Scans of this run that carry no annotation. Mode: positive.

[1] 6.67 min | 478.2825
109.0737 (9), 126.1014 (12), 148.0009 (9), 153.0632 (13), 168.1107 (7), 169.0673 (21), 170.0882 (41), 180.1083 (11), 195.0696 (12), 196.0776 (43), 197.1350 (23), 219.0318 (5), 224.0966 (12), 241.1236 (100), 337.2626 (23), 338.2736 (6), 435.3615 (10), 475.3036 (13)

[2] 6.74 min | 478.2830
81.0699 (4), 107.0846 (4), 109.0997 (5), 121.0966 (4), 123.1139 (4), 133.0999 (5), 135.1149 (5), 147.1128 (5), 151.1423 (5), 169.0672 (25), 195.0715 (14), 196.0782 (49), 245.2204 (5), 263.2358 (6), 306.2721 (19), 307.2753 (6), 337.2658 (100), 338.2687 (21)

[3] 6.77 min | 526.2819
91.0508 (6), 98.9816 (6), 107.0836 (6), 120.9629 (10), 131.0822 (9), 159.1133 (5), 171.1143 (5), 194.9978 (17), 354.2664 (9), 361.2687 (16), 383.2508 (7), 385.2657 (36), 386.2696 (11), 401.2578 (8), 463.2139 (12), 481.2218 (100), 482.2273 (27), 524.2615 (12)

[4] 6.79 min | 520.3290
86.0954 (5), 104.1045 (20), 124.9969 (9), 184.0689 (100), 185.0716 (7), 337.2670 (3), 502.3188 (4), 520.3290 (20)

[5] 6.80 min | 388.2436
81.0689 (6), 95.0839 (14), 108.0084 (7), 109.0984 (10), 121.0979 (5), 123.1134 (6), 126.0190 (100), 127.0213 (3), 128.0157 (5), 133.0973 (5), 135.1134 (5), 147.1127 (3), 149.1285 (4), 161.1279 (3), 245.2209 (5), 263.2299 (13)

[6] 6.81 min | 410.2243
109.0727 (10), 126.0984 (5), 147.9998 (100), 149.0034 (4), 149.9954 (5), 153.0627 (7), 170.0872 (8), 306.2750 (3), 364.3240 (11), 408.3140 (19), 410.2220 (7)

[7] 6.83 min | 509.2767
81.0694 (5), 95.0828 (3), 98.9822 (11), 109.0967 (4), 149.1293 (3), 155.0067 (13), 173.0162 (11), 247.0497 (6), 263.2312 (7), 337.2657 (100), 338.2684 (25), 506.3687 (4)

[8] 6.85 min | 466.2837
155.0092 (4), 294.2719 (15), 295.2731 (5), 325.2668 (100), 326.2701 (31), 327.2755 (5), 426.1857 (9)

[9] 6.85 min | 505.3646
109.0724 (5), 126.0988 (7), 150.0995 (3), 153.0630 (4), 170.0881 (36), 171.0889 (4), 180.1083 (3), 197.1365 (14), 224.0983 (10), 241.1243 (62), 242.1249 (7), 336.2816 (3), 337.2720 (4), 461.3829 (4), 462.3760 (2), 505.3648 (100)

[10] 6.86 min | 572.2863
119.0822 (4), 124.9964 (5), 173.0167 (4), 184.0690 (100), 185.0703 (5), 387.2810 (36), 388.2841 (11), 456.2090 (3), 483.2394 (6), 570.2650 (3)

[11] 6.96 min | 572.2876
88.0380 (18), 93.0679 (10), 98.9824 (23), 104.1045 (10), 106.0467 (13), 119.0812 (13), 131.0825 (17), 133.0975 (14), 145.0975 (13), 155.0063 (16), 173.0172 (29), 184.0687 (59), 295.2371 (9), 313.2442 (13), 387.2820 (100), 388.2851 (30), 400.2785 (10), 570.3430 (11)

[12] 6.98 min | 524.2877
88.0378 (5), 98.9821 (7), 155.0065 (12), 173.0169 (8), 184.0683 (4), 265.2475 (8), 339.2823 (100), 340.2854 (25), 352.2771 (11)

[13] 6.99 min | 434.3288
96.0675 (5), 109.0730 (24), 110.0773 (4), 125.0669 (3), 126.0996 (15), 153.0611 (16), 170.0883 (23), 388.3221 (5), 390.3415 (23), 391.3417 (8), 392.3482 (2), 434.3282 (100)

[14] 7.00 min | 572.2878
86.0962 (5), 104.1039 (7), 105.0681 (5), 107.0822 (8), 123.1170 (5), 184.0695 (100), 185.0695 (7), 387.2796 (18), 388.2872 (6), 389.2957 (84), 390.3007 (15), 459.2333 (8), 464.2139 (14), 482.2202 (9), 518.3015 (5), 570.2458 (6)

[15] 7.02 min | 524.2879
88.0374 (6), 98.9813 (6), 135.1138 (4), 155.0061 (16), 173.0161 (12), 184.0686 (17), 248.2407 (3), 265.2473 (8), 339.2831 (100), 340.2856 (25), 352.2784 (11), 353.2832 (5), 408.2059 (5)

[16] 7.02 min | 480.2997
83.0841 (4), 97.0998 (4), 107.0826 (4), 109.0993 (3), 121.0989 (7), 149.1277 (8), 247.2355 (4), 265.2471 (3), 308.2819 (5), 309.2912 (4), 313.2677 (4), 339.2827 (100), 340.2854 (28), 341.2843 (4), 402.1936 (4), 420.2037 (11)

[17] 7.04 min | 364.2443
85.0991 (4), 95.0832 (4), 108.0094 (11), 126.0189 (100), 127.0203 (5), 128.0133 (6), 305.2896 (15), 306.2928 (3), 347.2971 (11)

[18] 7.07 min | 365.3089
305.2882 (100), 306.2945 (18), 347.2991 (58), 348.3017 (14), 365.3087 (73)

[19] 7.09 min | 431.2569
120.0522 (3), 216.1446 (6), 229.1411 (3), 298.2188 (4), 309.1929 (6), 326.2172 (5), 327.1965 (6), 337.1812 (3), 344.2283 (5), 353.2333 (3), 355.2419 (35), 356.2439 (7), 381.2169 (7), 413.2467 (100), 414.2478 (24), 415.2526 (4), 431.2571 (88)

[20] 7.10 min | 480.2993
155.0083 (4), 308.2890 (17), 309.2911 (7), 339.2821 (100), 340.2856 (25), 341.2865 (3), 421.1995 (4)

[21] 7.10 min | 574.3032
88.0375 (12), 98.9815 (10), 104.1056 (20), 105.0667 (6), 106.0474 (8), 119.0829 (6), 133.0990 (6), 155.0071 (13), 173.0157 (28), 184.0692 (76), 185.0720 (17), 315.2627 (13), 389.2978 (100), 390.3006 (35), 391.3007 (6), 402.2895 (14), 571.3496 (20), 572.3526 (7)

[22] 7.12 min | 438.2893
155.0063 (7), 266.2784 (100), 267.2822 (22), 284.2895 (20), 285.2922 (4), 364.2534 (7), 420.2772 (4), 438.2904 (8)

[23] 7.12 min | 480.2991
98.9825 (5), 155.0064 (8), 167.9753 (7), 181.0241 (4), 184.0668 (7), 265.2500 (5), 308.2887 (23), 309.2902 (4), 339.2836 (100), 340.2845 (20), 341.2906 (4), 421.2005 (30), 422.2032 (5)

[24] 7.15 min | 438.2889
155.0073 (8), 266.2782 (100), 267.2825 (27), 284.2885 (23), 285.2913 (4), 310.0561 (3), 364.2542 (7), 420.2825 (7), 438.2873 (12)

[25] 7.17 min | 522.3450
86.0950 (5), 104.1048 (23), 124.9970 (7), 184.0687 (100), 185.0717 (6), 339.2832 (5), 504.3338 (4), 522.3443 (18)

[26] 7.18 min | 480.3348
86.0949 (13), 104.1046 (50), 124.9970 (38), 166.0579 (6), 181.0219 (28), 184.0686 (82), 185.0720 (5), 240.0935 (29), 480.3344 (100)

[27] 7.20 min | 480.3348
86.0949 (14), 104.1046 (53), 105.1083 (4), 124.9968 (54), 166.0592 (9), 181.0215 (34), 184.0691 (100), 185.0719 (5), 240.0935 (30), 480.3345 (93)

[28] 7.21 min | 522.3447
86.0945 (4), 104.1055 (24), 124.9943 (10), 184.0689 (100), 185.0723 (9), 258.1050 (5), 339.2797 (9), 504.3382 (5), 522.3466 (21)

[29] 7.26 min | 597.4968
97.0992 (23), 109.0988 (12), 111.1144 (21), 133.0979 (14), 147.1131 (17), 149.1285 (15), 151.1078 (15), 161.1287 (16), 163.1442 (13), 165.1234 (16), 175.1435 (15), 179.1389 (17), 193.1537 (15), 245.2208 (63), 246.2242 (12), 263.2307 (100), 264.2347 (20), 281.2409 (46)

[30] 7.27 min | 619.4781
321.2327 (100), 322.2363 (19)

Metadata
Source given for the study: food metagenome
Acquired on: maXis
Sample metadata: extract: ethanol; material: turkey; method: C18 reversed-phase UHPLC, maXis Impact, positive mode
Project: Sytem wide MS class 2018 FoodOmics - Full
